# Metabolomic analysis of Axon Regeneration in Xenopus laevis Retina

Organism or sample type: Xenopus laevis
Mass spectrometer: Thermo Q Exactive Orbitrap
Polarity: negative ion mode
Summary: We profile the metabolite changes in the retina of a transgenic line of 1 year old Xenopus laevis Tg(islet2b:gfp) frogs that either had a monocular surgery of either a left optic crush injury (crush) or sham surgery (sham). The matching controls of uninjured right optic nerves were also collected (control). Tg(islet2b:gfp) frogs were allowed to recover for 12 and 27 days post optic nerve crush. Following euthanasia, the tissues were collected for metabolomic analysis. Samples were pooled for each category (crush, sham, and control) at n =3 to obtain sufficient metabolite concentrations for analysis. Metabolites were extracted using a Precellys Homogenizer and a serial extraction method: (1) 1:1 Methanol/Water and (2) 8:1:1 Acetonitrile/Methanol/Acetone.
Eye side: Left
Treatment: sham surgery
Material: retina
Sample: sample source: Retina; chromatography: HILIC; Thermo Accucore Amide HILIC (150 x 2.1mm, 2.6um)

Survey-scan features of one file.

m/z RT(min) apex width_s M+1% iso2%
383.1575 12.97 2.1e3 12 - -
125.8719 12.97 1.7e3 7 - -
146.9650 12.97 1.6e3 7 - -
158.8459 13.08 4.1e4 4 - -
136.8621 13.08 3.0e4 4 - -
218.0932 13.08 2.7e4 4 - -
82.9707 13.08 2.7e4 3 - -
92.0058 13.08 2.5e4 4 - -
170.8701 13.08 2.4e4 4 - -
190.9279 13.08 2.4e4 3 - -
128.9585 13.08 2.0e4 4 - -
219.8550 13.08 1.7e4 4 - -
102.9557 13.08 1.7e4 4 - -
172.8672 13.08 1.6e4 3 - -
204.9437 13.08 1.6e4 4 - -
127.0002 13.08 1.6e4 4 - -
221.8521 13.08 1.6e4 4 - -
248.9605 13.08 1.1e4 4 - -
136.8609 13.08 1.0e4 4 - -
93.0067 13.08 9.3e3 4 - -
92.9268 13.08 8.2e3 4 - -
209.8334 13.08 7.2e3 4 - -
158.9902 13.08 6.5e3 4 - -
194.9882 13.08 6.1e3 4 - -
186.1031 13.08 5.1e3 10 - -
107.9927 13.08 4.8e3 5 - -
203.7987 13.08 4.0e3 9 - -
120.9269 13.08 1.4e3 8 - -
134.8639 13.17 2.8e4 3 - -
134.8648 13.17 1.8e4 3 - -
193.8151 13.18 3.7e4 3 - -
187.8604 13.18 3.3e4 3 - -
180.9724 13.18 1.8e4 4 - -
128.9585 13.18 1.2e4 4 - -
381.1604 13.18 9.8e3 4 - -
135.9700 13.18 5.9e3 4 - -
186.1030 13.18 5.6e3 9 - -
195.8055 13.18 3.0e3 12 - -
259.0500 13.18 2.5e3 3 - -
190.8940 13.18 2.1e3 7 - -
161.8491 13.18 2.0e3 10 - -
168.9119 13.20 1.6e3 12 - -
80.9730 13.22 2.5e3 10 - -
87.7136 13.22 1.7e3 21 - -
789.4268 13.22 1.5e3 5 - -
82.9706 13.24 2.7e4 5 - -
102.9556 13.24 1.2e4 6 - -
107.9926 13.24 4.6e3 5 - -
153.8677 13.27 1.6e3 10 - -
84.9499 13.29 4.1e4 4 - -
92.0058 13.29 3.2e4 4 - -
93.0067 13.29 1.7e4 3 - -
92.9268 13.29 1.3e4 4 - -
190.9279 13.29 1.3e4 9 - -
94.9239 13.29 1.1e4 9 - -
94.9893 13.29 9.8e3 7 - -
90.9928 13.29 2.3e3 15 - -
262.9030 13.29 1.6e3 7 - -
188.8609 13.29 1.5e3 9 - -
193.8151 13.31 3.4e4 4 - -
127.0002 13.31 2.1e4 4 - -
189.8575 13.31 1.9e4 5 - -
170.8701 13.31 1.9e4 8 - -
166.8324 13.31 1.8e4 9 - -
198.8080 13.31 1.6e4 18 - -
259.8164 13.31 1.4e4 12 - -
196.8109 13.31 1.3e4 13 - -
172.8672 13.31 1.1e4 16 - -
155.8733 13.31 7.3e3 7 - -
194.9881 13.31 5.8e3 4 - -
194.9148 13.31 4.5e3 9 - -
384.9358 13.31 3.6e3 12 - -
223.7985 13.31 3.1e3 10 - -
306.9195 13.31 2.6e3 12 - -
305.9635 13.31 2.6e3 10 - -
166.9148 13.31 2.4e3 12 - -
280.0702 13.31 2.3e3 13 - -
412.9669 13.31 1.5e3 12 - -
136.8621 13.32 3.9e4 6 - -
248.9605 13.32 2.1e4 6 - -
136.8610 13.32 1.4e4 6 - -
262.9763 13.32 9.6e3 6 - -
286.0812 13.32 7.0e3 14 - -
330.9639 13.32 6.2e3 12 - -
135.9700 13.32 5.6e3 9 - -
146.9377 13.32 3.8e3 9 - -
221.8522 13.34 3.7e4 14 - -
219.8551 13.34 3.7e4 14 - -
190.9280 13.34 1.5e4 6 - -
204.9437 13.34 1.4e4 7 - -
180.8991 13.34 1.3e4 7 - -
123.9010 13.34 1.3e4 8 - -
316.9481 13.34 9.6e3 6 - -
129.9748 13.34 8.4e3 13 - -
196.9466 13.34 7.9e3 8 - -
184.8859 13.34 7.9e3 9 - -
138.8592 13.34 6.8e3 9 - -
126.8800 13.34 5.1e3 10 - -
179.8412 13.34 4.4e3 8 - -
182.8961 13.34 4.2e3 10 - -
179.9021 13.34 3.8e3 15 - -
203.9468 13.34 3.7e3 16 - -
188.9712 13.34 3.4e3 9 - -
344.9794 13.34 3.4e3 18 - -
236.0870 13.34 3.3e3 8 - -
258.9162 13.34 3.0e3 8 - -
174.8643 13.34 2.9e3 9 - -
127.8963 13.34 2.4e3 9 - -
240.9287 13.34 2.3e3 12 - -
116.9714 13.34 2.2e3 9 - -
225.7956 13.34 2.0e3 12 - -
223.8493 13.38 1.2e4 9 - -
91.0025 13.38 9.9e3 7 - -
159.8444 13.38 9.7e3 9 - -
104.9527 13.38 8.9e3 6 - -
189.9311 13.38 6.8e3 9 - -
257.0529 13.38 6.7e3 12 - -
186.8830 13.38 5.5e3 12 - -
137.0082 13.38 5.0e3 9 - -
165.8358 13.38 4.5e3 16 - -
110.8979 13.38 3.0e3 6 - -
193.9180 13.38 2.8e3 9 - -
206.9441 13.38 2.4e3 12 - -
183.8890 13.38 2.2e3 12 - -
196.9119 13.38 2.0e3 20 - -
68.9944 13.38 1.5e3 17 - -
87.7167 13.39 1.8e3 9 - -
92.0058 13.41 3.8e4 6 - -
92.9268 13.41 2.3e4 4 - -
119.0339 13.41 1.6e4 15 - -
93.0067 13.41 1.5e4 4 - -
94.9239 13.41 1.4e4 4 - -
107.9927 13.41 1.0e4 6 - -
96.9589 13.41 4.0e3 14 - -
272.9319 13.41 2.2e3 12 - -
441.6814 13.50 3.9e4 5 - -
92.9268 13.50 3.8e4 3 - -
161.8415 13.50 3.7e4 4 - -
439.6845 13.50 3.6e4 5 - -
119.0339 13.50 3.0e4 3 - -
93.0067 13.50 2.7e4 3 - -
123.9010 13.50 2.6e4 3 - -
94.9238 13.50 2.6e4 3 - -
209.8334 13.50 2.5e4 3 - -
127.0002 13.50 2.4e4 3 - -
159.8443 13.50 2.3e4 3 - -
443.6786 13.50 2.3e4 5 - -
94.9893 13.50 2.1e4 3 - -
136.8609 13.50 2.0e4 3 - -
170.8701 13.50 2.0e4 5 - -
107.9927 13.50 1.9e4 3 - -
190.9279 13.50 1.9e4 5 - -
437.6874 13.50 1.8e4 5 - -
180.8990 13.50 1.5e4 10 - -
172.8671 13.50 1.3e4 4 - -
214.1346 13.50 1.1e4 4 - -
118.9297 13.50 1.1e4 14 - -
158.9902 13.50 1.1e4 5 - -
155.8733 13.50 1.1e4 4 - -
135.9700 13.50 1.0e4 4 - -
186.1031 13.50 1.0e4 4 - -
138.8592 13.50 9.6e3 3 - -
148.0065 13.50 9.5e3 4 - -
177.8441 13.50 9.5e3 3 - -
194.9883 13.50 9.2e3 4 - -
140.9117 13.50 8.4e3 3 - -
169.8732 13.50 8.1e3 7 - -
89.0231 13.50 7.7e3 7 - -
116.0028 13.50 7.6e3 4 - -
196.9465 13.50 7.6e3 5 - -
258.8191 13.50 7.5e3 17 - -
228.9939 13.50 7.1e3 5 - -
182.0219 13.50 5.6e3 6 - -
223.7981 13.50 5.6e3 7 - -
96.9863 13.50 5.6e3 5 - -
279.8668 13.50 5.3e3 10 - -
150.8858 13.50 5.2e3 7 - -
236.0959 13.50 5.1e3 5 - -
96.9589 13.50 4.4e3 7 - -
217.8598 13.50 4.3e3 22 - -
416.6088 13.50 4.2e3 7 - -
105.9593 13.50 4.2e3 10 - -
418.6057 13.50 4.1e3 20 - -
126.9348 13.50 3.9e3 6 - -
215.0326 13.50 3.6e3 10 - -
70.9448 13.50 3.5e3 3 - -
121.9429 13.50 3.5e3 7 - -
280.0702 13.50 3.4e3 8 - -
116.9714 13.50 3.4e3 12 - -
232.1091 13.50 3.4e3 14 - -
244.9853 13.50 3.2e3 6 - -
305.9635 13.50 3.1e3 8 - -
278.0732 13.50 2.9e3 7 - -
72.9418 13.50 2.9e3 15 - -
241.7578 13.50 2.5e3 23 - -
209.0614 13.50 2.4e3 10 - -
270.0654 13.50 2.3e3 21 - -
287.0845 13.50 2.1e3 6 - -
166.8324 13.52 3.9e4 3 - -
189.8575 13.52 2.3e4 3 - -
